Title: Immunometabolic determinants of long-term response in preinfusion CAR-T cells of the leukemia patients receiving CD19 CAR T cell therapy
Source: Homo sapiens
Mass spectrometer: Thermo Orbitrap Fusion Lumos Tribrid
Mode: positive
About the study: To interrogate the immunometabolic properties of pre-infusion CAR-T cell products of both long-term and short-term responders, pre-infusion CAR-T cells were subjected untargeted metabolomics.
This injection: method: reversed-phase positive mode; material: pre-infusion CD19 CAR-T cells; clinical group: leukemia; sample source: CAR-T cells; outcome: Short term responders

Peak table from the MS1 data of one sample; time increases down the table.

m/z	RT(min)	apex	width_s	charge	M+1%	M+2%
137.1324	1.59	1.4e6	3	-	-	-
133.0317	1.59	3.3e5	4	-	-	-
202.0888	1.59	1.9e5	6	-	-	-
414.0658	1.59	1.9e5	5	-	-	-
127.0865	1.60	1.1e6	2	-	-	-
109.1011	1.60	8.3e5	17	1	10	-
159.0277	1.61	6.0e5	5	-	-	-
181.0609	1.61	1.9e5	13	-	-	-
113.0345	1.62	1.0e6	4	-	-	-
114.0549	1.62	9.3e5	10	-	-	-
126.0550	1.62	7.2e5	14	-	-	-
155.0703	1.62	4.1e5	179	-	-	-
201.1234	1.62	3.5e5	170	-	-	-
116.0526	1.62	2.9e5	16	-	-	-
270.2423	1.63	2.7e5	23	-	-	-
158.9613	1.64	9.0e5	8	-	-	-
159.9691	1.64	3.8e5	11	-	-	-
182.9853	1.64	3.6e5	7	-	-	-
158.0028	1.64	2.9e5	7	-	-	-
186.9564	1.64	2.2e5	6	-	-	-
130.0079	1.64	2.0e5	13	-	-	-
128.0192	1.64	1.9e5	12	-	-	-
138.0660	1.65	2.4e5	13	-	-	-
137.1324	1.66	1.2e6	3	-	-	-
155.0815	1.66	7.8e5	188	-	-	-
125.0363	1.66	7.1e5	13	-	-	-
124.0393	1.67	8.3e5	4	-	-	-
113.1072	1.67	7.6e5	26	-	-	-
126.0549	1.67	6.7e5	3	-	-	-
327.0083	1.67	6.4e5	193	-	-	-
127.0753	1.67	5.5e5	12	-	-	-
139.9821	1.67	4.5e5	10	-	-	-
242.2016	1.67	3.5e5	105	-	-	-
200.1727	1.67	3.3e5	157	-	-	-
114.0913	1.67	2.7e5	36	-	-	-
138.0659	1.67	2.1e5	4	-	-	-
128.9507	1.67	2.0e5	7	-	-	-
149.0234	1.67	1.8e5	35	-	-	-
239.1827	1.67	1.8e5	62	-	-	-
113.9636	1.68	8.4e5	9	-	-	-
391.1095	1.68	2.0e5	38	-	-	-
123.1168	1.69	4.9e5	8	-	-	-
137.1324	1.70	1.1e6	3	-	-	-
431.0584	1.72	3.8e5	5	-	-	-
348.9558	1.72	2.3e5	7	-	-	-
459.0577	1.72	2.1e5	6	-	-	-
437.0280	1.72	1.9e5	5	-	-	-
529.0352	1.72	1.8e5	5	-	-	-
127.0866	1.73	1.2e6	8	-	-	-
138.0549	1.73	4.4e5	167	-	-	-
132.0369	1.73	4.2e5	3	-	-	-
137.0709	1.73	3.2e5	42	-	-	-
179.1432	1.73	3.0e5	157	-	-	-
331.0022	1.73	2.5e5	45	-	-	-
121.0841	1.74	2.0e5	5	-	-	-
197.0594	1.75	1.3e6	2	-	-	-
179.0489	1.75	1.3e6	2	-	-	-
131.0307	1.75	7.8e5	4	-	-	-
415.0937	1.75	7.6e5	2	-	-	-
151.0540	1.75	5.3e5	2	-	-	-
123.1168	1.75	4.7e5	2	-	-	-
160.0319	1.75	4.5e5	3	-	-	-
235.0154	1.75	4.0e5	3	-	-	-
140.0088	1.75	3.8e5	3	-	-	-
292.0054	1.75	3.6e5	5	-	-	-
130.0245	1.75	3.3e5	2	-	-	-
437.0754	1.75	3.2e5	5	-	-	-
133.0433	1.75	2.6e5	4	-	-	-
247.0075	1.75	2.0e5	6	-	-	-
142.0214	1.75	1.9e5	4	-	-	-
150.0480	1.75	1.9e5	4	-	-	-
446.0231	1.76	1.0e6	5	-	-	-
241.0234	1.76	9.2e5	8	-	-	-
141.0151	1.76	7.4e5	4	-	-	-
215.0162	1.76	7.0e5	6	-	-	-
447.0301	1.76	6.8e5	5	-	-	-
295.9765	1.76	6.1e5	4	-	-	-
210.0609	1.76	3.9e5	5	-	-	-
417.0694	1.76	3.6e5	5	-	-	-
218.0351	1.76	3.6e5	4	-	-	-
405.2092	1.76	2.3e5	7	-	-	-
113.0202	1.76	2.0e5	4	-	-	-
281.0119	1.76	1.9e5	5	-	-	-
129.0182	1.76	1.9e5	9	-	-	-
522.1371	1.76	1.8e5	48	-	-	-
402.0330	1.77	4.9e5	3	-	-	-
303.9580	1.77	2.2e5	7	-	-	-
135.1168	1.81	5.7e5	93	-	-	-
123.1168	1.81	4.8e5	4	-	-	-
121.1012	1.82	3.8e5	180	-	-	-
138.0659	1.82	1.9e5	8	-	-	-
386.0471	1.83	5.0e5	8	-	-	-
152.0568	1.83	4.7e5	7	-	-	-
127.0753	1.84	5.2e5	7	-	-	-
199.1329	1.84	1.8e5	11	-	-	-
199.1077	1.84	1.7e5	6	-	-	-
130.0498	1.85	7.9e5	8	-	-	-
126.0549	1.85	7.0e5	14	-	-	-
131.0523	1.85	6.7e5	30	-	-	-
187.1078	1.85	5.6e5	174	-	-	-
